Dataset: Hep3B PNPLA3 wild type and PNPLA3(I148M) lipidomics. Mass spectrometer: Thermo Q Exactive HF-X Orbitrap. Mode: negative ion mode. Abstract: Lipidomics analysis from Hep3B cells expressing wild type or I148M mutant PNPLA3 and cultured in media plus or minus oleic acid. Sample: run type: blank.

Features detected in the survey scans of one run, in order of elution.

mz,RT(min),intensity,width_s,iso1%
464.9551,17.09,2.2e4,25,-
751.5693,17.09,1.7e4,14,-
640.8428,17.11,2.5e4,18,-
695.5038,17.11,2.0e4,7,-
230.9038,17.11,1.8e4,8,-
209.9265,17.11,1.5e4,8,-
760.5860,17.12,3.1e4,18,-
717.6114,17.12,2.5e4,27,-
294.9821,17.12,2.5e4,61,-
796.5917,17.12,2.2e4,26,-
213.0765,17.12,1.6e4,6,-
826.6383,17.14,2.1e4,15,-
572.9246,17.14,1.8e4,10,-
227.1286,17.14,1.6e4,6,-
507.4785,17.15,2.0e4,9,-
525.4704,17.17,2.7e4,49,-
243.1236,17.17,2.2e4,14,-
462.3226,17.17,1.8e4,17,-
394.8922,17.17,1.8e4,8,-
497.4397,17.17,1.8e4,11,-
689.4633,17.17,1.5e4,6,-
215.0922,17.18,2.4e4,7,-
271.2283,17.18,1.8e4,11,-
1052.8300,17.18,1.6e4,6,-
210.9161,17.20,2.6e4,23,-
498.9169,17.20,2.4e4,33,-
587.4720,17.20,2.0e4,17,-
598.8565,17.20,1.8e4,13,-
442.8942,17.21,2.4e4,16,-
248.8880,17.21,2.3e4,21,-
404.9292,17.21,1.8e4,6,-
368.8894,17.21,1.7e4,12,-
232.9145,17.21,1.5e4,13,-
530.8672,17.23,3.0e4,12,-
227.9666,17.23,2.5e4,9,-
274.0880,17.23,2.4e4,35,-
317.0056,17.23,1.9e4,8,-
492.8991,17.23,1.7e4,11,-
824.6274,17.24,2.4e4,7,-
773.6428,17.24,2.4e4,27,-
233.1544,17.24,2.3e4,4,-
692.8562,17.26,3.2e4,45,-
336.9419,17.26,2.3e4,22,-
584.5332,17.26,2.2e4,4,-
541.4839,17.26,2.0e4,10,-
643.4584,17.26,1.9e4,8,-
239.1287,17.26,1.9e4,12,-
216.9807,17.26,1.8e4,24,-
258.9175,17.26,1.6e4,7,-
455.1534,17.26,1.4e4,8,-
757.6469,17.27,3.3e4,45,-
470.9722,17.27,3.0e4,30,-
230.9860,17.27,2.9e4,39,-
510.8819,17.27,2.9e4,12,-
521.4940,17.27,2.8e4,29,-
521.9132,17.27,2.8e4,21,-
535.5102,17.27,2.6e4,16,-
618.8522,17.27,2.3e4,9,-
686.8399,17.27,2.2e4,4,-
226.9849,17.27,2.2e4,45,-
795.6350,17.28,2.9e4,20,-
1143.8505,17.28,2.1e4,10,-
741.5699,17.30,2.4e4,13,-
623.5995,17.33,2.3e4,15,-
396.8912,17.33,2.3e4,18,-
722.5880,17.33,2.2e4,19,-
328.9804,17.33,2.2e4,19,-
204.0411,17.33,2.1e4,22,-
313.2386,17.34,3.3e4,62,-
302.8300,17.34,3.1e4,41,-
248.8865,17.34,2.8e4,14,-
619.4800,17.34,2.4e4,26,-
260.0357,17.34,2.0e4,7,-
204.9703,17.36,3.5e4,9,-
260.9163,17.36,3.4e4,89,-
286.0269,17.36,2.5e4,16,-
383.3533,17.36,2.4e4,20,-
563.4651,17.36,1.7e4,10,-
285.9087,17.37,3.6e4,29,-
796.5917,17.39,2.3e4,26,-
540.9051,17.39,2.3e4,67,-
210.9163,17.39,2.2e4,7,-
568.5399,17.39,1.9e4,13,-
553.5217,17.40,3.1e4,67,-
686.5092,17.40,2.6e4,7,-
328.9037,17.40,2.4e4,53,-
229.1079,17.40,2.2e4,25,-
257.9192,17.40,1.8e4,6,-
248.9692,17.40,1.3e4,12,-
212.9988,17.42,3.1e4,36,-
221.1544,17.42,2.9e4,38,-
549.5255,17.42,2.9e4,25,-
816.6066,17.42,2.3e4,22,-
733.5669,17.43,2.2e4,5,-
1007.8976,17.45,3.1e4,42,-
464.9553,17.45,2.0e4,10,-
333.9381,17.46,2.8e4,33,-
638.5932,17.46,2.0e4,14,-
504.8657,17.46,2.0e4,15,-
594.5918,17.48,2.6e4,22,-
457.3891,17.48,2.5e4,10,-
578.8687,17.48,1.8e4,5,-
753.5764,17.49,2.7e4,30,-
384.9211,17.49,2.7e4,16,-
511.5003,17.49,2.5e4,32,-
294.9821,17.49,2.0e4,22,-
612.5653,17.49,1.8e4,5,-
569.5145,17.51,3.2e4,8,-
228.9939,17.51,3.0e4,18,-
210.9688,17.51,2.6e4,16,-
271.2281,17.51,2.3e4,26,-
723.5344,17.51,2.0e4,9,-
699.6168,17.51,1.9e4,5,-
1075.8863,17.51,1.9e4,5,-
1358.1388,17.52,3.3e4,4,111
228.9634,17.52,3.2e4,113,-
442.8937,17.52,3.0e4,18,-
299.9797,17.52,2.8e4,35,-
371.9013,17.52,2.6e4,15,-
215.0045,17.52,2.5e4,8,-
566.9033,17.52,2.4e4,5,-
488.8931,17.52,2.3e4,27,-
394.8923,17.52,2.1e4,10,-
300.9200,17.52,1.6e4,12,-
301.1001,17.54,2.3e4,14,-
608.6079,17.54,2.1e4,6,-
687.4671,17.55,3.7e4,29,-
795.6342,17.55,3.0e4,70,-
521.4941,17.55,2.5e4,45,-
295.9520,17.55,2.4e4,23,-
356.9239,17.55,2.3e4,14,-
273.9805,17.57,2.6e4,13,-
216.9807,17.57,1.5e4,12,-
563.5417,17.58,3.0e4,6,-
549.5256,17.58,2.6e4,13,-
497.4396,17.58,2.4e4,21,-
640.8422,17.58,2.0e4,8,-
440.8890,17.60,2.9e4,13,-
462.8799,17.60,2.7e4,8,-
243.9467,17.60,2.5e4,21,-
550.8644,17.60,2.2e4,10,-
578.8688,17.60,2.0e4,13,-
235.0845,17.60,1.9e4,10,-
703.5912,17.61,2.7e4,10,-
658.4782,17.61,2.2e4,13,-
217.1121,17.61,2.1e4,11,-
365.8842,17.61,1.8e4,14,-
236.1052,17.63,3.4e4,55,-
824.6262,17.63,3.0e4,21,-
226.9847,17.63,2.3e4,11,-
239.1288,17.63,1.9e4,4,-
249.0316,17.64,3.1e4,47,-
506.9819,17.64,3.0e4,20,-
412.3876,17.64,1.9e4,10,-
724.8734,17.66,2.6e4,35,-
273.0344,17.66,2.5e4,8,-
294.1793,17.66,2.3e4,45,-
816.6075,17.67,2.4e4,10,-
272.0194,17.67,2.2e4,7,-
553.5016,17.67,2.1e4,14,-
651.6296,17.67,1.9e4,7,-
488.8934,17.69,2.4e4,28,-
608.6079,17.69,2.4e4,17,-
308.9161,17.69,2.0e4,7,-
566.9039,17.69,2.0e4,14,-
435.8939,17.69,1.6e4,8,-
364.8804,17.70,2.6e4,19,-
623.5987,17.70,2.5e4,9,-
563.5411,17.70,2.1e4,11,-
290.8655,17.70,1.5e4,8,-
362.8755,17.72,3.7e4,23,-
239.9030,17.72,2.5e4,14,-
992.9069,17.72,2.4e4,8,-
298.9572,17.72,2.2e4,49,-
732.6261,17.72,1.6e4,8,-
699.6183,17.73,2.2e4,19,-
330.0360,17.73,2.1e4,12,-
233.9360,17.73,1.6e4,8,-
330.8992,17.73,1.5e4,7,-
384.9212,17.75,2.4e4,12,-
530.3104,17.75,2.1e4,6,-
260.0358,17.75,2.0e4,6,-
572.8536,17.75,1.8e4,11,-
857.5722,17.76,3.3e4,21,-
371.9012,17.76,3.0e4,13,-
828.6013,17.76,2.5e4,11,-
464.9551,17.76,2.4e4,12,-
250.9810,17.76,2.0e4,9,-
622.6226,17.81,2.5e4,9,-
326.9734,17.81,1.9e4,24,-
1312.1275,17.82,2.7e4,12,-
1002.8447,17.82,2.4e4,6,-
396.8908,17.82,2.3e4,12,-
618.8520,17.82,2.0e4,10,-
497.4391,17.82,1.9e4,9,-
248.8861,17.84,2.7e4,12,-
649.6502,17.84,2.6e4,13,-
286.0266,17.84,1.6e4,11,-
741.5694,17.85,2.9e4,20,-
221.1544,17.85,2.8e4,7,-
